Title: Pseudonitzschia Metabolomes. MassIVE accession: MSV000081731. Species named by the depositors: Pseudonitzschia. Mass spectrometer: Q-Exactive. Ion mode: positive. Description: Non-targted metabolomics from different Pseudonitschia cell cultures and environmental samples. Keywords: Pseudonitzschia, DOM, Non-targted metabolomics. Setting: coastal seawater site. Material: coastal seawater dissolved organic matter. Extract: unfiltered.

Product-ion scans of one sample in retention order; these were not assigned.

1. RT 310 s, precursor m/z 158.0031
Product m/z, Height
125.002, 1.00
106.992, 0.54
97.008, 0.46
78.997, 0.13
158.003, 0.02
148.018, 0.02
130.008, 0.01

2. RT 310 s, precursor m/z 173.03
Product m/z, Height
150.014, 1.00
122.019, 0.65
132.004, 0.20
99.003, 0.11
173.030, 0.03
97.008, 0.03
145.035, 0.02
104.009, 0.01
80.993, 0.01

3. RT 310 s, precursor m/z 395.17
Product m/z, Height
395.176, 1.00
377.162, 0.70
359.149, 0.60
331.155, 0.58
317.139, 0.48
313.143, 0.40
229.122, 0.39
173.096, 0.37
349.125, 0.37
377.122, 0.36

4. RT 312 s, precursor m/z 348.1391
Product m/z, Height
325.123, 1.00
267.081, 0.39
285.091, 0.27
307.112, 0.18
289.102, 0.06
348.143, 0.04
292.089, 0.04
223.092, 0.03
241.066, 0.03
274.078, 0.02

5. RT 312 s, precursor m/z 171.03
Product m/z, Height
148.019, 1.00
97.008, 0.74
130.008, 0.56
120.024, 0.44
78.997, 0.10
102.013, 0.03
143.040, 0.01

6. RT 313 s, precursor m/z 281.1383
Product m/z, Height
263.128, 1.00
111.081, 0.77
221.118, 0.68
281.137, 0.67
113.023, 0.45
127.112, 0.44
137.024, 0.31
109.101, 0.27
203.107, 0.23
217.122, 0.21

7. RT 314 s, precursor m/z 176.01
Product m/z, Height
125.003, 1.00
106.992, 0.40
97.008, 0.26
158.003, 0.23
176.014, 0.15
148.019, 0.07
78.997, 0.05
166.029, 0.04
130.008, 0.03
120.024, 0.01

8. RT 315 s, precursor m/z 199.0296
Product m/z, Height
125.002, 1.00
158.003, 0.45
106.992, 0.44
176.013, 0.26
97.008, 0.19
78.997, 0.04
148.019, 0.03
130.008, 0.02

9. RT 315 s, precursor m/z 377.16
Product m/z, Height
349.102, 1.00
331.090, 0.23
359.084, 0.20
216.118, 0.18
315.095, 0.14
377.159, 0.13
333.104, 0.07
359.150, 0.06
164.108, 0.05
125.096, 0.05

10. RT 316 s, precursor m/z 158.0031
Product m/z, Height
125.002, 1.00
106.992, 0.55
97.008, 0.45
78.997, 0.13
158.003, 0.02
148.018, 0.02
130.008, 0.01

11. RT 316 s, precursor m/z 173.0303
Product m/z, Height
150.014, 1.00
122.019, 0.67
132.004, 0.20
99.003, 0.12
97.008, 0.03
173.030, 0.03
104.008, 0.02
145.035, 0.02
80.993, 0.01

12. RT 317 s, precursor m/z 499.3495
Product m/z, Height
210.149, 1.00
499.349, 0.64
114.092, 0.42
482.323, 0.41
129.091, 0.30
182.155, 0.29
256.155, 0.28
224.129, 0.27
337.212, 0.27
244.202, 0.24

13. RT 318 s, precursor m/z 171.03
Product m/z, Height
148.019, 1.00
97.008, 0.77
130.008, 0.58
120.024, 0.45
78.997, 0.11
102.013, 0.03
143.040, 0.01

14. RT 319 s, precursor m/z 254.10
Product m/z, Height
249.092, 1.00
235.993, 0.33
194.966, 0.18
205.102, 0.09
231.081, 0.08
212.930, 0.06
192.003, 0.06
159.044, 0.05
230.960, 0.03
223.112, 0.03

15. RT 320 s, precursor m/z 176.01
Product m/z, Height
125.003, 1.00
106.992, 0.39
97.008, 0.25
158.003, 0.23
176.013, 0.15
148.019, 0.07
78.997, 0.05
166.029, 0.05
130.008, 0.03
120.024, 0.01

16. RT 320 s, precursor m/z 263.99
Product m/z, Height
222.961, 1.00
240.972, 0.25
178.971, 0.15
173.006, 0.07
241.105, 0.05
235.993, 0.04
194.966, 0.03
254.003, 0.02
192.003, 0.02
263.987, 0.01

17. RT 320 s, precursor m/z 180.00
Product m/z, Height
156.987, 1.00
174.985, 0.78
162.055, 0.22
174.998, 0.14
134.060, 0.08
163.148, 0.07
116.002, 0.04
97.991, 0.04
180.003, 0.03
106.065, 0.02

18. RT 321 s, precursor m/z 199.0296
Product m/z, Height
125.002, 1.00
158.003, 0.46
106.992, 0.44
176.013, 0.27
97.008, 0.19
78.997, 0.04
148.018, 0.03
130.008, 0.02

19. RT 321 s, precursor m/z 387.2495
Product m/z, Height
210.149, 1.00
242.176, 0.35
337.212, 0.28
182.154, 0.25
369.239, 0.22
228.160, 0.19
100.112, 0.16
114.092, 0.13
387.247, 0.11
128.071, 0.09

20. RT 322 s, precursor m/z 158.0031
Product m/z, Height
125.002, 1.00
106.992, 0.55
97.008, 0.46
78.997, 0.13
158.003, 0.02
148.018, 0.02
130.008, 0.02

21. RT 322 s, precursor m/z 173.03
Product m/z, Height
150.014, 1.00
122.019, 0.65
132.004, 0.20
99.003, 0.12
97.008, 0.03
173.030, 0.03
104.009, 0.02
145.035, 0.02

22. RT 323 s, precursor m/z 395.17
Product m/z, Height
395.172, 1.00
359.149, 0.99
377.160, 0.80
331.157, 0.77
313.143, 0.72
152.071, 0.70
377.118, 0.66
331.121, 0.60
285.149, 0.55
317.139, 0.54

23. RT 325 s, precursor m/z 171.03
Product m/z, Height
148.019, 1.00
97.008, 0.76
130.008, 0.58
120.024, 0.46
78.997, 0.10
102.013, 0.03
143.040, 0.01

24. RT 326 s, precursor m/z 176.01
Product m/z, Height
125.003, 1.00
106.992, 0.38
97.008, 0.25
158.003, 0.22
176.013, 0.15
148.019, 0.07
166.029, 0.05
78.997, 0.05
130.008, 0.03
120.024, 0.02

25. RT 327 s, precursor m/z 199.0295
Product m/z, Height
125.002, 1.00
158.003, 0.45
106.992, 0.45
176.013, 0.26
97.008, 0.20
78.997, 0.04
148.018, 0.03
130.008, 0.02

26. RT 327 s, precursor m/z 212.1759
Product m/z, Height
170.154, 1.00
212.176, 0.80
152.144, 0.43
188.973, 0.03
206.984, 0.02
110.097, 0.02
194.166, 0.01
109.101, 0.01

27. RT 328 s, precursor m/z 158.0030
Product m/z, Height
125.002, 1.00
106.992, 0.54
97.008, 0.44
78.997, 0.12
158.003, 0.02
148.018, 0.02
130.008, 0.01

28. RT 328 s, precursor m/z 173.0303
Product m/z, Height
150.014, 1.00
122.019, 0.65
132.004, 0.21
99.003, 0.11
173.030, 0.03
97.008, 0.03
145.035, 0.02
104.008, 0.02

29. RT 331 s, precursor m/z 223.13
Product m/z, Height
178.971, 1.00
194.966, 0.17
166.971, 0.07
196.982, 0.04
199.997, 0.03
163.112, 0.03
150.976, 0.03
176.981, 0.03
223.132, 0.03
184.982, 0.03

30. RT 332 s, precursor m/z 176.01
Product m/z, Height
125.003, 1.00
106.992, 0.39
97.008, 0.25
158.003, 0.23
176.014, 0.15
148.019, 0.07
166.029, 0.05
78.997, 0.05
130.008, 0.03
120.024, 0.01

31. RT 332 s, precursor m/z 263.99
Product m/z, Height
222.961, 1.00
240.972, 0.24
178.971, 0.14
173.006, 0.09
241.105, 0.08
235.993, 0.05
259.039, 0.04
194.966, 0.03
254.004, 0.03
192.003, 0.02

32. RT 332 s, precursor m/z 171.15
Product m/z, Height
148.019, 1.00
97.008, 0.86
130.008, 0.56
120.024, 0.50
78.997, 0.12
171.149, 0.09
89.071, 0.07
102.013, 0.04
93.070, 0.02
83.086, 0.02

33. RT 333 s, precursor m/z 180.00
Product m/z, Height
156.987, 1.00
174.985, 0.69
174.998, 0.12
116.002, 0.05
97.991, 0.04
180.002, 0.03
162.064, 0.02

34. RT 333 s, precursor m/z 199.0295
Product m/z, Height
125.002, 1.00
158.003, 0.45
106.992, 0.45
176.013, 0.25
97.008, 0.19
78.997, 0.04
148.018, 0.03
130.008, 0.02

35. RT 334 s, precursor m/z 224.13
Product m/z, Height
179.975, 1.00
178.971, 0.47
155.975, 0.35
113.964, 0.25
192.102, 0.24
177.957, 0.24
200.972, 0.23
159.969, 0.21
195.970, 0.16
141.959, 0.15

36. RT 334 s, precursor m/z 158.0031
Product m/z, Height
125.002, 1.00
106.992, 0.55
97.008, 0.46
78.997, 0.13
158.003, 0.02
148.018, 0.02
130.008, 0.02

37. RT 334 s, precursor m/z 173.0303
Product m/z, Height
150.014, 1.00
122.019, 0.67
132.004, 0.21
99.003, 0.12
173.030, 0.03
97.008, 0.03
145.035, 0.02
104.009, 0.02
80.993, 0.01

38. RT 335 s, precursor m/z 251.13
Product m/z, Height
222.961, 1.00
178.971, 0.31
240.972, 0.26
194.966, 0.05
251.127, 0.04
166.971, 0.02
233.117, 0.01
196.982, 0.01
195.065, 0.01

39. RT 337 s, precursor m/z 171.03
Product m/z, Height
148.019, 1.00
97.008, 0.76
130.008, 0.58
120.024, 0.46
78.997, 0.10
102.013, 0.03

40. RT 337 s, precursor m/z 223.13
Product m/z, Height
178.971, 1.00
194.966, 0.16
163.112, 0.11
223.133, 0.09
166.971, 0.07
196.982, 0.05
205.122, 0.04
167.070, 0.04
176.981, 0.04
199.997, 0.03

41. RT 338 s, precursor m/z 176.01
Product m/z, Height
125.003, 1.00
106.992, 0.38
97.008, 0.25
158.003, 0.23
176.013, 0.15
148.019, 0.07
166.029, 0.05
78.997, 0.05
130.008, 0.03
120.024, 0.01

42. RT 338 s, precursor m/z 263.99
Product m/z, Height
222.961, 1.00
240.972, 0.24
178.971, 0.15
173.006, 0.10
241.105, 0.07
235.993, 0.04
194.966, 0.03
254.003, 0.02
263.988, 0.02
192.003, 0.02

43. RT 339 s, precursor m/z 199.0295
Product m/z, Height
125.002, 1.00
158.003, 0.46
106.992, 0.45
176.013, 0.26
97.008, 0.19
78.997, 0.04
148.018, 0.03
130.008, 0.02

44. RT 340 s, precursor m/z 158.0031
Product m/z, Height
125.002, 1.00
106.992, 0.53
97.008, 0.45
78.997, 0.12
158.003, 0.02
148.018, 0.02
130.008, 0.02

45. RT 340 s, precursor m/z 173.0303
Product m/z, Height
150.014, 1.00
122.019, 0.66
132.004, 0.21
99.003, 0.12
173.030, 0.03
97.008, 0.03
145.035, 0.02
104.009, 0.02
80.993, 0.01

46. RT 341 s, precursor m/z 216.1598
Product m/z, Height
170.154, 1.00
198.149, 0.91
88.112, 0.11
85.065, 0.05
152.143, 0.03
198.221, 0.02
180.139, 0.02
216.159, 0.02
114.091, 0.02
111.044, 0.01

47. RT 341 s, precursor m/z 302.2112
Product m/z, Height
302.211, 1.00
270.132, 0.37
279.084, 0.27
182.990, 0.17
194.990, 0.14
241.129, 0.05
153.091, 0.04
242.137, 0.03
227.113, 0.02
269.129, 0.02

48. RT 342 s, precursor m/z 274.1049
Product m/z, Height
182.990, 1.00
166.995, 0.94
251.089, 0.79
173.006, 0.28
274.105, 0.17
168.975, 0.14
189.087, 0.12
153.091, 0.11
233.077, 0.04
154.995, 0.04

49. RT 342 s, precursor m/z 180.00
Product m/z, Height
156.987, 1.00
174.985, 0.72
174.998, 0.14
116.002, 0.05
97.991, 0.04
120.081, 0.04
180.003, 0.04
138.091, 0.03
148.076, 0.02
162.055, 0.02

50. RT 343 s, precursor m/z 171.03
Product m/z, Height
148.019, 1.00
97.008, 0.80
130.008, 0.58
120.024, 0.48
78.997, 0.12
111.044, 0.07
102.013, 0.03
153.091, 0.03
143.040, 0.01

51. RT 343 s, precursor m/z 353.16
Product m/z, Height
353.158, 1.00
335.148, 0.47
289.144, 0.47
317.139, 0.35
151.076, 0.34
271.133, 0.33
243.138, 0.33
335.109, 0.33
307.114, 0.33
159.117, 0.31

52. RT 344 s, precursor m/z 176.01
Product m/z, Height
125.003, 1.00
106.992, 0.39
97.008, 0.25
158.003, 0.23
176.014, 0.15
148.019, 0.07
166.029, 0.06
78.997, 0.05
130.008, 0.03
120.024, 0.02

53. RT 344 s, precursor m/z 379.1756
Product m/z, Height
379.174, 1.00
343.155, 0.38
361.165, 0.37
315.159, 0.36
157.101, 0.27
361.127, 0.26
333.166, 0.25
297.148, 0.25
269.154, 0.23
301.144, 0.23

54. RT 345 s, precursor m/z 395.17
Product m/z, Height
395.171, 1.00
377.162, 0.73
331.154, 0.59
109.065, 0.49
313.144, 0.47
157.102, 0.46
359.149, 0.45
285.148, 0.44
95.049, 0.44
377.121, 0.38

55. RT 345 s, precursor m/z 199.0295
Product m/z, Height
125.002, 1.00
158.003, 0.44
106.992, 0.44
176.013, 0.25
97.008, 0.19
78.997, 0.04
148.018, 0.03
130.008, 0.02

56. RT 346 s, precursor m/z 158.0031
Product m/z, Height
125.002, 1.00
106.992, 0.54
97.008, 0.44
78.997, 0.13
158.003, 0.02
148.018, 0.02
130.008, 0.01

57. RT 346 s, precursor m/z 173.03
Product m/z, Height
150.014, 1.00
122.019, 0.67
132.004, 0.20
99.003, 0.12
110.105, 0.04
173.030, 0.03
97.008, 0.03
104.009, 0.02
145.035, 0.02
109.101, 0.02

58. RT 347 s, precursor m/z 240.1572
Product m/z, Height
240.157, 1.00
216.968, 0.39
188.973, 0.16
206.984, 0.11
217.102, 0.10
198.957, 0.07
234.979, 0.06
196.962, 0.05
214.973, 0.04
231.144, 0.04

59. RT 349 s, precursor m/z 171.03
Product m/z, Height
148.019, 1.00
97.008, 0.76
130.008, 0.57
120.024, 0.46
78.997, 0.11
102.013, 0.03
143.040, 0.01
111.044, 0.01

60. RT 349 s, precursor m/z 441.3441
Product m/z, Height
210.149, 1.00
198.149, 0.95
441.344, 0.73
424.318, 0.54
170.154, 0.48
244.202, 0.33
337.213, 0.25
182.154, 0.25
297.254, 0.23
314.280, 0.23

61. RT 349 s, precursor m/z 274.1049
Product m/z, Height
182.990, 1.00
166.995, 0.97
251.090, 0.88
173.006, 0.28
168.975, 0.14
274.106, 0.13
168.991, 0.09
184.986, 0.05
154.995, 0.04
257.139, 0.03

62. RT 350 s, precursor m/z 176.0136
Product m/z, Height
125.003, 1.00
106.992, 0.39
97.008, 0.26
158.003, 0.23
176.014, 0.15
148.019, 0.07
166.029, 0.05
78.997, 0.05
130.008, 0.03
120.024, 0.02

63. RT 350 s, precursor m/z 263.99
Product m/z, Height
222.961, 1.00
240.972, 0.23
178.971, 0.15
173.006, 0.11
241.105, 0.08
235.993, 0.04
194.966, 0.03
254.003, 0.03
263.988, 0.02
192.003, 0.02

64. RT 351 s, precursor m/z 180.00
Product m/z, Height
156.987, 1.00
174.985, 0.63
174.998, 0.12
162.037, 0.05
162.055, 0.05
116.002, 0.04
97.992, 0.04
180.002, 0.03
138.092, 0.02

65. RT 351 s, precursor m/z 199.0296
Product m/z, Height
125.002, 1.00
158.003, 0.46
106.992, 0.45
176.013, 0.27
97.008, 0.19
78.997, 0.04
148.019, 0.03
130.008, 0.02

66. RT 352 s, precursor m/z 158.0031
Product m/z, Height
125.002, 1.00
106.992, 0.54
97.008, 0.46
78.997, 0.13
158.003, 0.02
148.018, 0.02
130.008, 0.02

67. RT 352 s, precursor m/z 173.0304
Product m/z, Height
150.014, 1.00
122.019, 0.66
132.004, 0.21
99.003, 0.11
173.030, 0.03
97.008, 0.03
145.035, 0.02
104.008, 0.02

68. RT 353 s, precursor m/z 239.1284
Product m/z, Height
139.076, 1.00
239.127, 0.92
179.107, 0.74
97.065, 0.63
161.097, 0.58
221.118, 0.49
197.117, 0.48
137.096, 0.46
113.060, 0.35
119.086, 0.35

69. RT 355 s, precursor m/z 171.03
Product m/z, Height
148.019, 1.00
97.008, 0.76
130.008, 0.58
120.024, 0.46
78.997, 0.11
102.013, 0.03
143.040, 0.01

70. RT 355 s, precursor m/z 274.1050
Product m/z, Height
182.990, 1.00
166.995, 0.93
251.089, 0.88
173.006, 0.32
168.975, 0.14
274.106, 0.12
206.007, 0.04
154.995, 0.04
174.986, 0.03
190.011, 0.02

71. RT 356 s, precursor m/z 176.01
Product m/z, Height
125.003, 1.00
106.992, 0.40
97.008, 0.26
158.003, 0.24
176.013, 0.15
148.019, 0.08
166.029, 0.06
78.997, 0.05
130.008, 0.03
138.034, 0.02

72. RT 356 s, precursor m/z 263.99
Product m/z, Height
222.961, 1.00
240.972, 0.25
178.971, 0.14
173.006, 0.12
241.105, 0.10
235.993, 0.04
194.966, 0.03
254.003, 0.03
263.988, 0.02
192.003, 0.02

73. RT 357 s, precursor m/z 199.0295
Product m/z, Height
125.002, 1.00
106.992, 0.45
158.003, 0.45
176.013, 0.26
97.008, 0.19
78.997, 0.04
148.018, 0.03
130.008, 0.02

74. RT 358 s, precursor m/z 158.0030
Product m/z, Height
125.002, 1.00
106.992, 0.54
97.008, 0.45
78.997, 0.13
158.003, 0.02
148.018, 0.02
130.008, 0.02

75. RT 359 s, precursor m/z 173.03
Product m/z, Height
150.014, 1.00
122.019, 0.66
132.004, 0.21
99.003, 0.12
173.030, 0.03
97.008, 0.03
145.035, 0.02
104.009, 0.02
80.993, 0.01

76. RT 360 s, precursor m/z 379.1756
Product m/z, Height
379.176, 1.00
361.166, 0.38
333.170, 0.25
255.139, 0.23
297.147, 0.23
315.160, 0.23
157.101, 0.22
269.154, 0.20
121.101, 0.19
241.122, 0.19

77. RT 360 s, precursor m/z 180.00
Product m/z, Height
156.987, 1.00
174.985, 0.68
162.055, 0.17
174.998, 0.13
97.991, 0.05
116.002, 0.05
180.002, 0.04
134.013, 0.02

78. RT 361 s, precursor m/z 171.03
Product m/z, Height
148.019, 1.00
97.008, 0.78
130.008, 0.58
120.024, 0.47
78.997, 0.12
102.013, 0.04
143.040, 0.01

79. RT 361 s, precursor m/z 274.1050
Product m/z, Height
182.990, 1.00
251.089, 0.95
166.995, 0.91
173.006, 0.31
168.975, 0.13
274.106, 0.11
219.061, 0.05
154.995, 0.04
190.011, 0.03
174.986, 0.03

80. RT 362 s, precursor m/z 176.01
Product m/z, Height
125.003, 1.00
106.992, 0.39
97.008, 0.26
158.003, 0.23
176.014, 0.15
148.019, 0.08
166.029, 0.06
78.997, 0.05
130.008, 0.03
120.024, 0.02

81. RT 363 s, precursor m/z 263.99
Product m/z, Height
222.962, 1.00
240.972, 0.25
178.971, 0.14
173.006, 0.12
241.105, 0.10
194.966, 0.04
235.993, 0.04
254.003, 0.02
192.003, 0.02
154.995, 0.02

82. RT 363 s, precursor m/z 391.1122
Product m/z, Height
331.055, 1.00
363.117, 0.20
391.112, 0.15
149.024, 0.14
236.977, 0.06
373.097, 0.05
345.103, 0.04
230.134, 0.04
194.966, 0.03
329.110, 0.03

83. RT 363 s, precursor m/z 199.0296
Product m/z, Height
125.002, 1.00
158.003, 0.45
106.992, 0.45
176.013, 0.26
97.008, 0.19
78.997, 0.05
148.019, 0.03
130.008, 0.02

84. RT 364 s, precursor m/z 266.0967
Product m/z, Height
243.081, 1.00
214.973, 0.12
196.962, 0.11
225.071, 0.09
139.018, 0.08
175.002, 0.08
242.968, 0.05
121.008, 0.05
224.959, 0.04
95.086, 0.03

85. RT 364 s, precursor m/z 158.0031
Product m/z, Height
125.002, 1.00
106.992, 0.53
97.008, 0.45
78.997, 0.13
148.018, 0.02
158.003, 0.02
130.008, 0.02
120.024, 0.01

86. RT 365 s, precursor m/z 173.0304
Product m/z, Height
150.014, 1.00
122.019, 0.65
132.004, 0.21
99.003, 0.11
173.030, 0.03
97.008, 0.03
145.035, 0.02
104.009, 0.02

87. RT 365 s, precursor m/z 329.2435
Product m/z, Height
198.149, 1.00
114.092, 0.99
170.154, 0.48
329.244, 0.35
242.139, 0.11
88.112, 0.10
197.165, 0.05
284.956, 0.04
85.065, 0.04
214.144, 0.04

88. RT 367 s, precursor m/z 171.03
Product m/z, Height
148.019, 1.00
97.008, 0.77
130.008, 0.58
120.024, 0.46
78.997, 0.11
102.013, 0.04
143.040, 0.01

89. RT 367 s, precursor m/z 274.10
Product m/z, Height
182.990, 1.00
166.995, 0.95
251.089, 0.82
173.006, 0.30
168.975, 0.13
174.985, 0.04
154.995, 0.03
190.011, 0.03
206.006, 0.02
148.985, 0.02

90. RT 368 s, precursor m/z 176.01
Product m/z, Height
125.003, 1.00
106.992, 0.40
97.008, 0.27
158.003, 0.23
176.014, 0.15
148.019, 0.08
166.029, 0.06
78.997, 0.05
130.008, 0.03
120.024, 0.02

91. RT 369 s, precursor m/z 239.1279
Product m/z, Height
125.096, 1.00
85.029, 0.81
137.096, 0.80
221.118, 0.62
179.107, 0.58
239.128, 0.52
107.086, 0.40
95.086, 0.40
161.096, 0.36
97.065, 0.34

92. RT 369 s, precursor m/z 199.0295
Product m/z, Height
125.002, 1.00
158.003, 0.46
106.992, 0.45
176.013, 0.27
97.008, 0.19
78.997, 0.04
148.018, 0.04
130.008, 0.02

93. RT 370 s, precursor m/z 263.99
Product m/z, Height
222.961, 1.00
240.972, 0.23
173.006, 0.14
178.971, 0.14
241.105, 0.12
235.993, 0.04
194.966, 0.03
254.003, 0.02
263.988, 0.02
154.995, 0.02

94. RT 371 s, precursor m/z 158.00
Product m/z, Height
125.002, 1.00
106.992, 0.56
97.008, 0.46
78.997, 0.14
158.003, 0.02
148.018, 0.02
130.008, 0.02

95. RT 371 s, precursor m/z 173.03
Product m/z, Height
150.014, 1.00
122.019, 0.66
132.004, 0.21
99.003, 0.11
173.030, 0.03
97.008, 0.03
104.009, 0.02
145.035, 0.02
80.993, 0.01

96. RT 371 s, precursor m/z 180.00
Product m/z, Height
156.987, 1.00
174.985, 0.62
174.998, 0.13
97.992, 0.05
116.002, 0.05
180.002, 0.03
148.076, 0.02
130.065, 0.02

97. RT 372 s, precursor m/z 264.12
Product m/z, Height
222.961, 1.00
240.972, 0.24
173.006, 0.15
178.971, 0.14
241.105, 0.13
264.121, 0.06
235.993, 0.05
194.966, 0.03
254.003, 0.03
154.995, 0.02

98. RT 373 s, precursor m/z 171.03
Product m/z, Height
148.019, 1.00
97.008, 0.78
130.008, 0.57
120.024, 0.46
78.997, 0.11
102.013, 0.04
143.040, 0.01

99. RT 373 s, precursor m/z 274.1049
Product m/z, Height
182.990, 1.00
166.995, 0.93
251.089, 0.75
173.006, 0.29
168.975, 0.13
274.106, 0.10
154.995, 0.04
174.985, 0.03
206.006, 0.03
190.012, 0.02

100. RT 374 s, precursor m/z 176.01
Product m/z, Height
125.003, 1.00
106.992, 0.40
97.008, 0.26
158.003, 0.24
176.013, 0.15
148.019, 0.08
166.029, 0.06
78.997, 0.05
130.008, 0.03
138.034, 0.02
